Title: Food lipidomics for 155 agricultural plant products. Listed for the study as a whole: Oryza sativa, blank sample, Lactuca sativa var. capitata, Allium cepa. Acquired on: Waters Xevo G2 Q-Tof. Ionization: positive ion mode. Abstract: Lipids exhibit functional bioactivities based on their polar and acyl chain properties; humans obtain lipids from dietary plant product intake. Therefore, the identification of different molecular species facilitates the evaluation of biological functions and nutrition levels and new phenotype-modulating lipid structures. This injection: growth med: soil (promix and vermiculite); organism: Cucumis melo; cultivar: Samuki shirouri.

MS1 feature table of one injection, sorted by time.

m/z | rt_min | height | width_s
712.485 | 12.09 | 8.5e2 | 2
183.148 | 12.09 | 8.2e2 | 10
190.959 | 12.09 | 7.7e2 | 3
188.960 | 12.09 | 7.4e2 | 2
690.508 | 12.09 | 5.2e2 | 4
139.046 | 12.09 | 3.8e2 | 2
410.388 | 12.11 | 6.4e2 | 3
410.379 | 12.11 | 4.4e2 | 4
693.455 | 12.11 | 3.8e2 | 2
114.090 | 12.12 | 6.0e2 | 6
536.424 | 12.12 | 3.8e2 | 3
151.122 | 12.12 | 6.8e2 | 6
691.513 | 12.12 | 6.0e2 | 2
151.125 | 12.12 | 3.7e2 | 3
207.159 | 12.13 | 7.9e2 | 1
690.493 | 12.13 | 3.8e2 | 2
207.147 | 12.13 | 3.6e2 | 2
158.154 | 12.13 | 4.3e2 | 2
695.469 | 12.13 | 3.9e2 | 1
188.957 | 12.14 | 9.2e2 | 7
155.118 | 12.14 | 5.4e2 | 6
719.473 | 12.14 | 3.5e2 | 2
450.348 | 12.15 | 3.4e2 | 4
301.217 | 12.15 | 6.5e2 | 3
199.166 | 12.15 | 8.8e2 | 3
427.376 | 12.15 | 5.8e2 | 5
409.382 | 12.16 | 1.4e3 | 15
188.961 | 12.16 | 7.3e2 | 2
219.174 | 12.16 | 4.1e2 | 2
125.111 | 12.16 | 3.7e2 | 2
118.086 | 12.16 | 3.6e2 | 1
137.107 | 12.16 | 3.3e2 | 2
149.021 | 12.17 | 1.0e3 | 7
871.577 | 12.17 | 8.7e2 | 2
714.508 | 12.17 | 5.9e2 | 3
183.146 | 12.17 | 1.0e3 | 2
714.495 | 12.17 | 3.8e2 | 3
894.543 | 12.17 | 3.5e2 | 2
794.775 | 12.17 | 3.4e2 | 6
427.383 | 12.18 | 6.2e2 | 3
338.340 | 12.18 | 3.4e2 | 3
129.100 | 12.18 | 6.1e2 | 4
156.138 | 12.18 | 4.0e2 | 3
167.034 | 12.18 | 3.4e2 | 5
409.396 | 12.19 | 1.0e3 | 3
142.121 | 12.19 | 4.7e2 | 7
693.433 | 12.19 | 3.7e2 | 3
893.548 | 12.19 | 5.1e2 | 3
112.113 | 12.19 | 3.8e2 | 2
871.569 | 12.19 | 8.8e2 | 1
114.092 | 12.19 | 8.0e2 | 3
878.873 | 12.19 | 3.5e2 | 2
879.867 | 12.19 | 3.3e2 | 3
147.931 | 12.20 | 1.1e3 | 17
137.104 | 12.20 | 7.4e2 | 2
712.482 | 12.20 | 4.6e2 | 6
151.118 | 12.20 | 4.4e2 | 2
689.459 | 12.20 | 4.3e2 | 1
111.091 | 12.20 | 1.2e3 | 47
125.107 | 12.21 | 6.1e2 | 8
139.122 | 12.21 | 5.9e2 | 9
158.149 | 12.21 | 3.7e2 | 1
190.957 | 12.21 | 8.8e2 | 12
893.532 | 12.21 | 6.3e2 | 2
710.473 | 12.22 | 5.0e2 | 2
536.439 | 12.22 | 4.2e2 | 1
183.149 | 12.22 | 9.1e2 | 3
155.114 | 12.22 | 4.3e2 | 2
872.571 | 12.23 | 5.6e2 | 2
156.139 | 12.23 | 3.3e2 | 2
960.946 | 12.23 | 6.8e2 | 7
188.960 | 12.23 | 6.2e2 | 2
712.502 | 12.24 | 4.4e2 | 3
690.490 | 12.24 | 5.0e2 | 2
392.286 | 12.24 | 4.2e2 | 2
690.521 | 12.24 | 3.4e2 | 2
427.374 | 12.26 | 6.5e2 | 5
111.085 | 12.26 | 4.7e2 | 1
689.478 | 12.26 | 4.1e2 | 2
756.564 | 12.26 | 3.9e2 | 3
125.106 | 12.26 | 5.9e2 | 12
338.338 | 12.26 | 3.3e2 | 2
961.951 | 12.26 | 5.4e2 | 2
149.930 | 12.27 | 1.1e3 | 5
147.934 | 12.27 | 7.3e2 | 3
167.033 | 12.28 | 6.8e2 | 1
693.438 | 12.28 | 4.6e2 | 4
758.572 | 12.28 | 4.1e2 | 2
392.284 | 12.28 | 3.9e2 | 3
695.458 | 12.28 | 3.4e2 | 2
155.115 | 12.29 | 8.5e2 | 4
688.486 | 12.29 | 8.0e2 | 5
207.155 | 12.29 | 3.3e2 | 3
142.124 | 12.30 | 5.2e2 | 7
151.127 | 12.30 | 4.2e2 | 2
301.209 | 12.30 | 4.4e2 | 2
710.485 | 12.30 | 4.2e2 | 2
982.945 | 12.31 | 5.6e2 | 8
279.162 | 12.31 | 4.0e2 | 3
129.100 | 12.31 | 4.4e2 | 4
983.972 | 12.32 | 4.1e2 | 2
872.585 | 12.32 | 4.1e2 | 6
171.147 | 12.32 | 7.3e2 | 5
712.472 | 12.32 | 5.3e2 | 2
689.498 | 12.32 | 4.6e2 | 2
893.536 | 12.32 | 3.9e2 | 3
149.932 | 12.33 | 1.1e3 | 2
409.372 | 12.33 | 6.4e2 | 2
961.942 | 12.33 | 3.4e2 | 6
693.452 | 12.33 | 4.2e2 | 2
111.118 | 12.33 | 3.3e2 | 2
139.123 | 12.34 | 6.0e2 | 3
391.280 | 12.34 | 1.6e3 | 3
188.958 | 12.34 | 9.1e2 | 4
690.503 | 12.34 | 8.6e2 | 7
688.504 | 12.34 | 5.1e2 | 3
199.175 | 12.34 | 3.8e2 | 3
690.512 | 12.35 | 6.5e2 | 3
155.118 | 12.35 | 4.7e2 | 4
301.213 | 12.35 | 4.2e2 | 2
671.471 | 12.35 | 3.8e2 | 2
970.930 | 12.36 | 6.5e2 | 5
871.556 | 12.36 | 3.7e2 | 3
693.431 | 12.36 | 3.4e2 | 1
1264.200 | 12.36 | 3.3e2 | 3
149.930 | 12.37 | 9.6e2 | 2
171.149 | 12.37 | 6.7e2 | 2
207.160 | 12.37 | 5.2e2 | 6
128.107 | 12.37 | 9.8e2 | 6
971.947 | 12.37 | 4.4e2 | 3
392.293 | 12.37 | 4.2e2 | 4
142.121 | 12.38 | 5.6e2 | 4
158.153 | 12.39 | 4.7e2 | 2
960.956 | 12.39 | 4.7e2 | 2
695.468 | 12.39 | 3.8e2 | 2
129.103 | 12.39 | 5.1e2 | 4
142.124 | 12.40 | 3.9e2 | 5
241.203 | 12.40 | 3.4e2 | 3
147.931 | 12.40 | 1.3e3 | 25
199.168 | 12.40 | 5.3e2 | 4
167.038 | 12.40 | 4.8e2 | 2
409.381 | 12.40 | 1.2e3 | 6
155.115 | 12.40 | 8.0e2 | 1
712.510 | 12.40 | 3.8e2 | 2
688.491 | 12.41 | 8.6e2 | 7
170.156 | 12.41 | 3.4e2 | 2
871.544 | 12.41 | 7.1e2 | 2
893.518 | 12.41 | 3.6e2 | 2
151.123 | 12.42 | 5.3e2 | 11
427.379 | 12.42 | 4.6e2 | 2
185.110 | 12.42 | 5.1e2 | 2
139.123 | 12.42 | 5.0e2 | 13
690.509 | 12.42 | 4.6e2 | 3
279.161 | 12.42 | 4.1e2 | 2
118.085 | 12.43 | 3.4e2 | 3
822.820 | 12.43 | 4.0e2 | 3
536.429 | 12.45 | 4.5e2 | 2
156.137 | 12.45 | 4.2e2 | 12
121.119 | 12.45 | 3.3e2 | 2
128.103 | 12.45 | 8.8e2 | 2
188.957 | 12.45 | 7.5e2 | 4
690.493 | 12.45 | 5.4e2 | 2
167.031 | 12.45 | 4.0e2 | 4
219.178 | 12.45 | 3.5e2 | 1
781.568 | 12.46 | 3.9e2 | 1
149.929 | 12.46 | 1.1e3 | 4
893.547 | 12.46 | 4.9e2 | 4
129.102 | 12.46 | 4.4e2 | 2
822.809 | 12.46 | 4.0e2 | 1
710.461 | 12.46 | 3.9e2 | 3
142.120 | 12.47 | 7.5e2 | 6
871.562 | 12.48 | 4.0e2 | 7
693.435 | 12.48 | 3.7e2 | 3
573.492 | 12.48 | 7.1e2 | 2
716.521 | 12.48 | 3.9e2 | 2
392.286 | 12.49 | 6.5e2 | 5
142.123 | 12.49 | 3.4e2 | 2
712.470 | 12.49 | 3.4e2 | 2
170.129 | 12.50 | 1.5e3 | 31
149.023 | 12.50 | 9.4e2 | 4
279.155 | 12.50 | 5.1e2 | 2
156.139 | 12.50 | 3.3e2 | 3
871.579 | 12.50 | 4.5e2 | 2
237.186 | 12.51 | 3.5e2 | 2
183.147 | 12.51 | 8.1e2 | 5
714.508 | 12.51 | 4.3e2 | 2
190.958 | 12.52 | 1.2e3 | 3
1050.990 | 12.52 | 3.6e2 | 2
171.150 | 12.52 | 5.2e2 | 3
129.105 | 12.52 | 4.1e2 | 5
125.106 | 12.53 | 5.6e2 | 5
155.107 | 12.53 | 4.4e2 | 2
301.220 | 12.53 | 3.7e2 | 2
183.151 | 12.54 | 5.9e2 | 2
197.161 | 12.54 | 4.3e2 | 2
391.286 | 12.54 | 1.2e3 | 1
712.481 | 12.54 | 4.0e2 | 3
155.116 | 12.55 | 5.4e2 | 2
695.457 | 12.55 | 3.8e2 | 3
207.158 | 12.55 | 3.7e2 | 6
872.570 | 12.55 | 3.3e2 | 4
199.165 | 12.55 | 3.8e2 | 2
149.027 | 12.55 | 5.9e2 | 3
693.451 | 12.55 | 3.9e2 | 2
170.156 | 12.55 | 3.5e2 | 1
893.528 | 12.56 | 4.2e2 | 2
690.502 | 12.57 | 5.7e2 | 5
156.137 | 12.57 | 3.4e2 | 2
536.436 | 12.58 | 4.2e2 | 2
219.173 | 12.58 | 3.8e2 | 6
170.122 | 12.58 | 5.9e2 | 2
691.495 | 12.58 | 4.5e2 | 1
170.152 | 12.58 | 3.8e2 | 2
151.122 | 12.58 | 5.6e2 | 3
199.171 | 12.58 | 4.9e2 | 2
125.101 | 12.58 | 3.5e2 | 2
171.148 | 12.59 | 5.8e2 | 2
112.113 | 12.59 | 5.0e2 | 1
137.111 | 12.59 | 4.7e2 | 2
450.356 | 12.59 | 4.2e2 | 3
756.549 | 12.59 | 3.5e2 | 4
391.283 | 12.60 | 1.5e3 | 5
118.083 | 12.60 | 3.8e2 | 3
183.149 | 12.60 | 8.6e2 | 4
188.960 | 12.60 | 6.4e2 | 2
129.103 | 12.60 | 5.9e2 | 3
155.118 | 12.61 | 6.6e2 | 3
694.454 | 12.61 | 5.4e2 | 2
102.090 | 12.61 | 3.5e2 | 1
688.504 | 12.62 | 5.8e2 | 3
128.102 | 12.62 | 4.8e2 | 3
151.124 | 12.62 | 6.2e2 | 4
710.479 | 12.62 | 6.2e2 | 1
693.431 | 12.62 | 8.6e2 | 2
190.955 | 12.62 | 5.5e2 | 3
871.571 | 12.63 | 3.5e2 | 3
279.164 | 12.63 | 8.4e2 | 2
142.118 | 12.64 | 5.5e2 | 1
171.148 | 12.64 | 5.2e2 | 2
190.958 | 12.64 | 7.9e2 | 5
118.086 | 12.64 | 3.6e2 | 1
690.510 | 12.65 | 7.4e2 | 4
695.459 | 12.65 | 4.5e2 | 2
719.458 | 12.65 | 3.6e2 | 5
149.028 | 12.65 | 3.3e2 | 2
149.023 | 12.66 | 9.2e2 | 2
693.445 | 12.66 | 7.1e2 | 3
391.283 | 12.67 | 9.5e2 | 6
114.091 | 12.67 | 7.7e2 | 9
199.170 | 12.67 | 3.3e2 | 2
689.489 | 12.67 | 5.0e2 | 5
715.508 | 12.67 | 3.9e2 | 3
671.466 | 12.67 | 3.3e2 | 2
156.138 | 12.68 | 5.6e2 | 4
142.122 | 12.68 | 3.7e2 | 4
149.931 | 12.68 | 9.3e2 | 21
149.020 | 12.68 | 8.5e2 | 1
190.952 | 12.68 | 5.7e2 | 3
695.470 | 12.68 | 3.7e2 | 5
139.124 | 12.69 | 4.0e2 | 4
689.460 | 12.69 | 3.5e2 | 2
690.497 | 12.69 | 9.5e2 | 3
689.496 | 12.70 | 8.3e2 | 6
151.125 | 12.70 | 7.2e2 | 1
190.961 | 12.70 | 5.3e2 | 3
199.173 | 12.70 | 3.5e2 | 6
717.446 | 12.70 | 3.4e2 | 3
714.501 | 12.71 | 4.4e2 | 7
693.454 | 12.71 | 7.1e2 | 2
183.148 | 12.72 | 5.5e2 | 5
111.095 | 12.72 | 3.4e2 | 2
693.443 | 12.72 | 5.9e2 | 7
690.480 | 12.73 | 4.2e2 | 2
710.469 | 12.73 | 7.5e2 | 2
691.502 | 12.73 | 4.5e2 | 2
149.931 | 12.74 | 9.4e2 | 14
111.088 | 12.74 | 1.1e3 | 2
188.957 | 12.75 | 8.0e2 | 8
149.023 | 12.75 | 6.9e2 | 4
714.506 | 12.75 | 6.3e2 | 8
114.090 | 12.75 | 7.7e2 | 7
717.430 | 12.76 | 6.2e2 | 2
712.480 | 12.76 | 9.5e2 | 4
125.107 | 12.76 | 4.9e2 | 6
690.509 | 12.77 | 9.2e2 | 5
129.106 | 12.77 | 5.0e2 | 3
690.496 | 12.77 | 1.3e3 | 3
251.184 | 12.77 | 4.2e2 | 1
171.150 | 12.78 | 6.5e2 | 12
155.114 | 12.78 | 3.5e2 | 3
111.092 | 12.78 | 9.4e2 | 8
237.183 | 12.78 | 3.6e2 | 2
716.524 | 12.78 | 5.8e2 | 4
712.509 | 12.79 | 5.8e2 | 3
183.149 | 12.79 | 4.8e2 | 2
155.119 | 12.79 | 4.2e2 | 6
149.019 | 12.80 | 6.6e2 | 2
671.454 | 12.80 | 3.9e2 | 2
688.490 | 12.81 | 1.5e3 | 10
391.286 | 12.81 | 7.1e2 | 4
207.160 | 12.81 | 4.2e2 | 3
147.931 | 12.82 | 1.2e3 | 15
149.934 | 12.83 | 7.6e2 | 2
710.478 | 12.83 | 6.0e2 | 5
763.512 | 12.83 | 3.9e2 | 2
188.960 | 12.83 | 9.1e2 | 8
139.123 | 12.83 | 3.3e2 | 4
301.214 | 12.84 | 4.1e2 | 2
151.122 | 12.84 | 3.4e2 | 3
171.153 | 12.85 | 4.5e2 | 2
712.472 | 12.85 | 7.3e2 | 2
183.143 | 12.86 | 5.7e2 | 1
690.507 | 12.86 | 9.7e2 | 5
710.470 | 12.86 | 7.5e2 | 1
171.145 | 12.87 | 5.3e2 | 2
691.515 | 12.87 | 4.5e2 | 3
671.457 | 12.87 | 3.7e2 | 1
693.430 | 12.87 | 3.5e2 | 2
188.956 | 12.88 | 7.6e2 | 5
712.496 | 12.88 | 6.3e2 | 2
712.484 | 12.89 | 6.5e2 | 4
128.106 | 12.89 | 5.4e2 | 3
156.139 | 12.90 | 6.4e2 | 1
171.151 | 12.90 | 5.7e2 | 2
391.285 | 12.90 | 4.0e2 | 1
190.958 | 12.90 | 7.5e2 | 3
111.091 | 12.91 | 5.2e2 | 3
710.478 | 12.91 | 4.5e2 | 4
177.051 | 12.91 | 3.4e2 | 2
170.129 | 12.92 | 8.3e2 | 8
190.963 | 12.93 | 3.7e2 | 4
171.140 | 12.94 | 5.1e2 | 4
251.188 | 12.95 | 3.6e2 | 2
149.017 | 12.95 | 3.9e2 | 2
129.104 | 12.95 | 3.5e2 | 3
712.485 | 12.96 | 5.9e2 | 2
155.116 | 12.96 | 3.4e2 | 2
183.146 | 12.96 | 5.9e2 | 2
149.021 | 12.96 | 3.5e2 | 2
690.518 | 12.97 | 4.8e2 | 2
688.483 | 12.97 | 7.1e2 | 2
169.131 | 12.98 | 5.8e2 | 3
171.147 | 12.99 | 6.7e2 | 9
114.096 | 12.99 | 3.8e2 | 4
671.459 | 12.99 | 3.5e2 | 2
690.500 | 13.00 | 4.5e2 | 2
200.063 | 13.00 | 3.6e2 | 3
186.046 | 13.01 | 3.8e2 | 9
714.502 | 13.03 | 5.6e2 | 1
170.131 | 13.03 | 6.9e2 | 2
151.126 | 13.04 | 3.9e2 | 2
171.152 | 13.05 | 6.1e2 | 2
128.103 | 13.05 | 5.2e2 | 1
710.449 | 13.05 | 3.8e2 | 2
690.514 | 13.05 | 4.2e2 | 4
186.040 | 13.05 | 4.1e2 | 2
128.110 | 13.05 | 3.5e2 | 2
688.490 | 13.06 | 8.0e2 | 4
144.976 | 13.06 | 3.3e2 | 1
111.092 | 13.08 | 4.6e2 | 4
712.488 | 13.09 | 3.6e2 | 2
190.956 | 13.11 | 6.1e2 | 2
114.092 | 13.12 | 3.4e2 | 4
714.511 | 13.12 | 3.5e2 | 1
171.150 | 13.13 | 6.3e2 | 5
186.041 | 13.13 | 6.0e2 | 1
213.148 | 13.13 | 3.4e2 | 2
167.015 | 13.13 | 3.4e2 | 2
169.133 | 13.14 | 7.0e2 | 2
170.128 | 13.14 | 8.5e2 | 7
144.983 | 13.14 | 8.0e2 | 2
190.960 | 13.14 | 7.2e2 | 2
129.104 | 13.14 | 4.1e2 | 2
128.107 | 13.20 | 4.3e2 | 3
173.082 | 13.20 | 3.6e2 | 2
118.087 | 13.22 | 3.5e2 | 2
188.959 | 13.23 | 7.6e2 | 11
169.132 | 13.25 | 5.3e2 | 1
207.157 | 13.25 | 3.6e2 | 3
197.004 | 13.26 | 4.8e2 | 2
105.956 | 13.26 | 4.0e2 | 3
171.150 | 13.27 | 9.3e2 | 14
129.109 | 13.29 | 3.3e2 | 1
103.959 | 13.31 | 3.9e2 | 2
170.126 | 13.31 | 5.1e2 | 2
128.109 | 13.32 | 3.4e2 | 2
188.957 | 13.32 | 7.6e2 | 13
146.985 | 13.32 | 5.8e2 | 2
146.981 | 13.35 | 1.2e3 | 11
114.093 | 13.35 | 3.4e2 | 4
792.563 | 13.37 | 9.3e2 | 2
169.133 | 13.37 | 5.3e2 | 3
111.090 | 13.39 | 5.0e2 | 2
190.958 | 13.40 | 1.1e3 | 7
147.933 | 13.41 | 1.0e3 | 8
170.129 | 13.41 | 6.8e2 | 6
207.157 | 13.42 | 3.7e2 | 2
111.091 | 13.44 | 3.5e2 | 2
103.956 | 13.45 | 5.2e2 | 3
149.931 | 13.47 | 8.3e2 | 10
